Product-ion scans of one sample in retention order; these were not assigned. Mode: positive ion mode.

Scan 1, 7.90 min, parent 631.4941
#Mass,relative abundance
319.214,20
418.242,9
474.307,66
475.315,14
530.370,51
531.378,16
586.434,31
587.440,24
629.529,17
631.490,100

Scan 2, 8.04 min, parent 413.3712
#Mass,relative abundance
81.033,9
95.051,11
97.030,57
109.033,100
123.051,26
147.090,10
255.194,10
395.360,10
410.428,14
413.371,61

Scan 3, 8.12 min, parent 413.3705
#Mass,relative abundance
97.031,71
109.032,88
119.054,21
123.051,27
147.091,20
175.089,31
410.429,100
411.358,19
411.433,90
413.371,52

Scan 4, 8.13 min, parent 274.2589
#Mass,relative abundance
88.040,7
106.055,7
212.217,5
254.231,12
256.246,29
274.259,100

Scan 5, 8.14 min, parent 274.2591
#Mass,relative abundance
88.038,10
212.223,5
254.233,6
256.247,15
257.249,8
274.260,100

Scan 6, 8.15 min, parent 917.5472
#Mass,relative abundance
529.219,20
534.223,40
535.228,20
589.245,33
590.248,20
620.263,56
899.528,23
900.548,29
901.542,21
917.549,100

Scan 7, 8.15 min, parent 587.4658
#Mass,relative abundance
195.078,6
283.249,4
331.214,52
332.216,11
558.013,9
584.500,13
584.578,5
585.448,21
585.526,10
587.467,100

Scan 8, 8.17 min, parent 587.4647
#Mass,relative abundance
123.012,4
298.302,5
307.211,4
331.213,49
332.218,9
529.401,4
558.014,14
584.571,4
585.453,24
587.466,100

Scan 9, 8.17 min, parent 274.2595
#Mass,relative abundance
86.025,5
88.042,19
212.216,7
230.118,7
230.228,7
254.230,10
256.246,13
272.154,5
272.246,5
274.260,100

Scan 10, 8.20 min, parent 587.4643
#Mass,relative abundance
153.101,3
298.301,4
331.212,56
332.219,12
487.408,4
566.546,7
584.558,7
585.446,14
585.489,10
587.465,100

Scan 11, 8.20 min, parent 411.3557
#Mass,relative abundance
95.053,25
133.072,26
147.093,23
157.075,26
171.091,20
175.089,100
213.145,20
351.172,20
368.384,20
411.354,51

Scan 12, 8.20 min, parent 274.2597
#Mass,relative abundance
88.042,6
106.055,12
212.219,9
230.229,7
254.224,6
256.247,14
274.259,100

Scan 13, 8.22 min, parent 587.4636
#Mass,relative abundance
245.142,2
307.209,2
331.213,61
332.218,13
558.016,5
566.524,2
584.596,3
585.448,19
585.526,5
587.465,100

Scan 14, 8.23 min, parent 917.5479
#Mass,relative abundance
529.223,22
530.226,13
534.222,17
589.246,100
590.247,36
591.254,18
620.261,21
675.284,25
900.555,13
917.548,49

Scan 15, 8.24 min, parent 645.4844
#Mass,relative abundance
193.099,100
194.103,12
235.076,33
236.081,7
237.092,32
238.099,5
642.551,34
643.472,50
643.524,30
645.484,91

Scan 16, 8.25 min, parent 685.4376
#Mass,relative abundance
685.345,1
685.437,100

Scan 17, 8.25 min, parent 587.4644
#Mass,relative abundance
95.050,2
159.091,2
181.063,2
331.213,68
332.220,16
333.225,3
558.013,5
584.588,2
585.482,7
587.464,100

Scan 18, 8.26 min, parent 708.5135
#Mass,relative abundance
439.198,19
495.263,86
496.266,28
551.327,100
552.330,44
553.338,8
607.391,92
608.395,42
663.455,72
664.459,39

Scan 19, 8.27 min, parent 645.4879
#Mass,relative abundance
193.098,100
194.103,15
235.077,42
237.091,35
238.102,6
625.542,7
642.555,32
643.468,73
643.521,31
645.483,93

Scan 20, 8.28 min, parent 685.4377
#Mass,relative abundance
685.438,100

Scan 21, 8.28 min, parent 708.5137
#Mass,relative abundance
439.199,14
495.263,82
496.266,25
551.327,100
552.331,40
607.391,98
608.395,41
663.455,72
664.458,39
665.459,10

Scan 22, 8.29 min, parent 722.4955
#Mass,relative abundance
495.263,17
496.266,6
551.327,19
552.329,7
607.391,16
608.393,7
663.455,10
664.461,6
685.437,100
686.441,28

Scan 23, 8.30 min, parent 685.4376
#Mass,relative abundance
685.438,100

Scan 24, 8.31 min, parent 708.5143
#Mass,relative abundance
439.199,19
495.263,84
496.267,28
551.327,100
552.330,40
607.391,94
608.395,42
609.400,8
663.455,70
664.458,33

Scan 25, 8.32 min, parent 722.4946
#Mass,relative abundance
495.263,19
496.267,6
551.327,22
552.330,8
607.391,19
608.396,8
663.454,12
664.458,7
685.438,100
686.441,29

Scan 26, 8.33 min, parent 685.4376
#Mass,relative abundance
685.437,100

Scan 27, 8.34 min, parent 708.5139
#Mass,relative abundance
439.199,18
495.263,97
496.266,29
551.327,100
552.331,44
607.390,96
608.394,44
609.396,9
663.456,76
664.457,37

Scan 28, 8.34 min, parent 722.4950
#Mass,relative abundance
495.263,22
496.266,7
551.327,21
552.330,8
607.391,20
608.394,8
663.455,13
664.458,6
685.438,100
686.440,28

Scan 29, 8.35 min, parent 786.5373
#Mass,relative abundance
124.057,100
125.059,10
495.261,25
496.266,8
551.327,35
552.330,9
607.390,30
608.393,14
663.454,24
664.458,12

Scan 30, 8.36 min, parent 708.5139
#Mass,relative abundance
439.198,16
495.263,81
496.266,26
551.326,100
552.330,36
553.332,7
607.391,88
608.394,39
663.455,68
664.458,33

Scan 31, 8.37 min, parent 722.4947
#Mass,relative abundance
495.262,21
496.267,7
551.327,23
552.330,9
607.391,20
608.394,9
663.454,13
664.457,7
685.437,100
686.440,30

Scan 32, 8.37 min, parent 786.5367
#Mass,relative abundance
124.057,100
125.058,10
495.263,27
496.267,10
551.327,31
552.331,14
607.390,34
608.395,13
663.454,24
664.456,13

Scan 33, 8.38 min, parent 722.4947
#Mass,relative abundance
495.263,27
496.266,8
551.326,27
552.330,11
607.390,23
608.394,10
663.455,14
664.459,7
685.437,100
686.441,31

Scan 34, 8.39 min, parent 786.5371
#Mass,relative abundance
124.057,100
125.057,9
495.262,22
496.267,9
551.326,34
552.329,11
607.391,33
608.394,15
663.455,27
664.458,13

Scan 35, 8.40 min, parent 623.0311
#Mass,relative abundance
331.943,9
393.961,15
415.964,13
455.982,18
475.988,20
477.982,39
540.005,81
541.006,10
558.013,33
623.032,100

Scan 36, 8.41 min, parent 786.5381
#Mass,relative abundance
124.057,100
125.058,10
495.263,28
496.266,7
551.326,37
552.331,14
607.390,34
608.395,14
663.453,27
664.458,13

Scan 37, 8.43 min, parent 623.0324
#Mass,relative abundance
351.950,9
393.963,16
413.969,11
415.967,10
455.983,13
475.991,16
477.986,31
540.003,84
558.014,27
623.032,100

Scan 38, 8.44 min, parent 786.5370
#Mass,relative abundance
124.057,100
125.059,9
495.263,26
496.267,7
551.327,33
552.330,12
607.391,32
608.393,13
663.454,24
664.458,12

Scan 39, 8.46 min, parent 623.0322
#Mass,relative abundance
331.944,10
393.962,21
413.974,9
415.967,13
455.981,17
475.988,25
477.986,33
540.004,94
558.016,25
623.032,100

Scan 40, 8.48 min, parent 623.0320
#Mass,relative abundance
393.962,17
413.970,10
415.967,11
455.984,13
475.992,17
477.984,34
540.004,95
541.003,11
558.013,21
623.031,100

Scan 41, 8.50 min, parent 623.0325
#Mass,relative abundance
393.964,21
413.970,14
415.962,14
455.984,21
475.990,17
477.985,35
540.005,93
541.003,12
558.016,29
623.033,100

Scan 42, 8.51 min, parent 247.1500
#Mass,relative abundance
107.028,6
124.057,100
125.060,9
148.062,25
165.088,15
189.092,8

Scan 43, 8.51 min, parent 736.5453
#Mass,relative abundance
74.058,100
450.375,35
451.373,68
479.352,44
495.262,57
496.267,27
551.331,59
607.388,66
733.581,66
734.586,57

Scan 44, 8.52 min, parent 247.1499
#Mass,relative abundance
65.996,4
107.028,11
124.057,100
125.061,8
148.061,20
165.089,14
166.094,3

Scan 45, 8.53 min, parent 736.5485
#Mass,relative abundance
74.058,36
121.072,21
149.106,19
245.209,15
450.370,55
451.372,77
479.357,28
733.527,23
733.579,100
734.590,84

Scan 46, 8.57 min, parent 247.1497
#Mass,relative abundance
83.026,2
107.028,10
124.057,100
125.057,3
148.061,24
149.063,4
165.089,12
189.090,4

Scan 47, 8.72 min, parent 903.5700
#Mass,relative abundance
519.235,16
520.245,57
521.247,24
575.267,11
606.282,58
607.289,21
661.297,12
886.565,20
887.567,11
903.570,100

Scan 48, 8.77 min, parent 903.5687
#Mass,relative abundance
519.234,15
520.245,46
521.247,16
575.263,21
606.283,42
607.286,15
661.303,19
885.555,19
886.557,18
903.570,100

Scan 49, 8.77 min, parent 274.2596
#Mass,relative abundance
88.041,9
100.043,4
230.229,5
254.230,9
256.249,17
272.242,6
274.259,100

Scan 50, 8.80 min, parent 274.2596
#Mass,relative abundance
102.059,8
106.059,6
212.217,5
230.120,10
254.231,16
256.248,15
274.258,100

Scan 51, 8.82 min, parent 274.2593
#Mass,relative abundance
70.026,5
88.041,16
106.053,6
212.219,6
230.125,4
254.232,5
256.247,14
272.246,6
274.259,100

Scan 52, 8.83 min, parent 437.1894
#Mass,relative abundance
109.068,5
114.097,12
123.014,5
193.060,5
221.098,6
396.414,10
420.443,5
435.233,11
437.184,100

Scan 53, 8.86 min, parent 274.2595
#Mass,relative abundance
88.040,8
106.055,14
212.220,7
254.231,9
256.248,13
257.255,5
274.259,100

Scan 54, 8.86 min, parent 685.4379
#Mass,relative abundance
264.252,18
282.265,20
283.265,9
300.275,10
359.019,7
648.627,7
666.641,15
667.638,7
683.585,9
685.437,100

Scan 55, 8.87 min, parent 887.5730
#Mass,relative abundance
473.228,1
534.247,1
575.260,2
576.273,1
593.277,1
827.552,3
828.556,1
855.540,1
885.565,2
887.572,100

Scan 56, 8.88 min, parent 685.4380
#Mass,relative abundance
264.254,7
282.266,13
300.277,7
360.018,4
648.628,6
666.641,13
667.642,6
682.567,5
683.591,5
685.437,100

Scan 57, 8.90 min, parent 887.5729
#Mass,relative abundance
515.244,2
533.259,1
547.268,1
575.263,3
576.273,2
593.269,1
827.546,3
828.553,2
885.558,1
887.573,100

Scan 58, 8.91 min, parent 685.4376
#Mass,relative abundance
264.254,13
282.268,14
283.265,4
300.274,7
359.024,8
666.644,5
667.646,6
683.576,8
683.628,5
685.438,100

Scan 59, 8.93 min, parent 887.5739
#Mass,relative abundance
515.243,1
516.245,1
533.249,1
575.262,3
576.262,1
593.274,2
827.550,4
828.553,1
885.558,1
887.573,100

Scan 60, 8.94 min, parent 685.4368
#Mass,relative abundance
264.251,3
265.235,5
282.263,11
300.275,7
666.638,6
667.647,5
682.579,4
682.640,3
683.583,7
685.438,100

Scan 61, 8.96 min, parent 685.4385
#Mass,relative abundance
264.254,9
282.265,15
300.278,8
666.651,12
667.636,5
683.371,5
683.448,5
683.584,9
683.641,5
685.437,100

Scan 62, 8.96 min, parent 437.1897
#Mass,relative abundance
100.080,8
114.097,7
123.011,7
195.081,7
293.165,7
396.419,15
435.201,7
435.233,8
435.269,9
437.186,100

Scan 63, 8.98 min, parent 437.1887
#Mass,relative abundance
114.096,6
209.059,9
279.144,5
303.107,9
396.418,12
435.226,8
435.266,6
435.305,7
437.188,100

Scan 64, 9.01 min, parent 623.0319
#Mass,relative abundance
393.963,22
413.969,18
415.966,17
455.983,15
475.988,18
477.985,37
540.005,88
558.015,30
620.706,14
623.032,100

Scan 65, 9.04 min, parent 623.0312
#Mass,relative abundance
393.962,23
413.972,14
415.964,17
455.982,23
475.988,27
477.986,36
540.004,88
541.006,11
558.014,32
623.032,100

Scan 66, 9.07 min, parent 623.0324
#Mass,relative abundance
331.943,13
393.964,29
413.970,19
415.965,14
455.982,22
475.990,24
477.985,39
540.004,100
558.015,31
623.032,95

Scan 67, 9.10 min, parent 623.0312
#Mass,relative abundance
331.943,14
393.964,27
413.970,16
415.962,13
455.983,19
475.989,21
477.985,38
540.002,94
558.014,29
623.032,100

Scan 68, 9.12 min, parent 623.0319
#Mass,relative abundance
331.943,10
393.962,16
413.970,10
415.966,13
455.981,12
475.989,15
477.984,33
540.005,84
558.014,27
623.032,100

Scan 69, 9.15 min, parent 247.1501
#Mass,relative abundance
83.023,7
107.029,6
124.057,100
125.060,5
148.060,28
149.064,3
165.089,10
189.093,4
206.122,2

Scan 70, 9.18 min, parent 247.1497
#Mass,relative abundance
83.025,4
107.028,8
124.057,100
125.063,6
148.060,29
165.089,11
189.094,2

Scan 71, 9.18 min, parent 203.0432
#Mass,relative abundance
83.027,5
119.030,4
122.038,5
159.069,8
163.011,11
164.015,8
170.061,10
188.018,16
201.028,5
203.044,100

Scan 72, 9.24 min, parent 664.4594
#Mass,relative abundance
90.942,8
102.023,5
136.033,25
184.053,6
208.190,6
226.936,9
352.392,13
622.032,19
661.574,6
664.463,100

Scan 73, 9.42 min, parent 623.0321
#Mass,relative abundance
331.943,12
393.963,21
413.970,12
415.966,12
455.981,16
475.989,19
477.985,32
540.004,91
558.014,28
623.032,100

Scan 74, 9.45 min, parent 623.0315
#Mass,relative abundance
393.963,21
413.970,15
415.965,14
455.982,18
475.990,20
477.985,35
540.004,91
541.006,11
558.014,29
623.032,100

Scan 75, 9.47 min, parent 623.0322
#Mass,relative abundance
331.943,13
393.963,24
413.971,15
415.966,13
455.983,20
475.989,23
477.985,40
540.004,99
558.015,33
623.032,100

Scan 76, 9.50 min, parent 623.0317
#Mass,relative abundance
331.944,12
393.964,21
413.970,14
415.966,11
455.982,17
475.990,22
477.985,37
540.003,91
558.015,32
623.032,100

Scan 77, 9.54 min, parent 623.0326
#Mass,relative abundance
331.942,9
393.963,19
413.970,11
415.966,11
455.982,13
475.989,19
477.985,32
540.003,85
558.015,26
623.032,100

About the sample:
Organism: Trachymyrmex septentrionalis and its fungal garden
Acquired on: impact HD
Extract: dichloromethane:methanol 2:1
Material: fungus garden
Latitude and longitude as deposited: 34.69 N, 78.62 W
Title: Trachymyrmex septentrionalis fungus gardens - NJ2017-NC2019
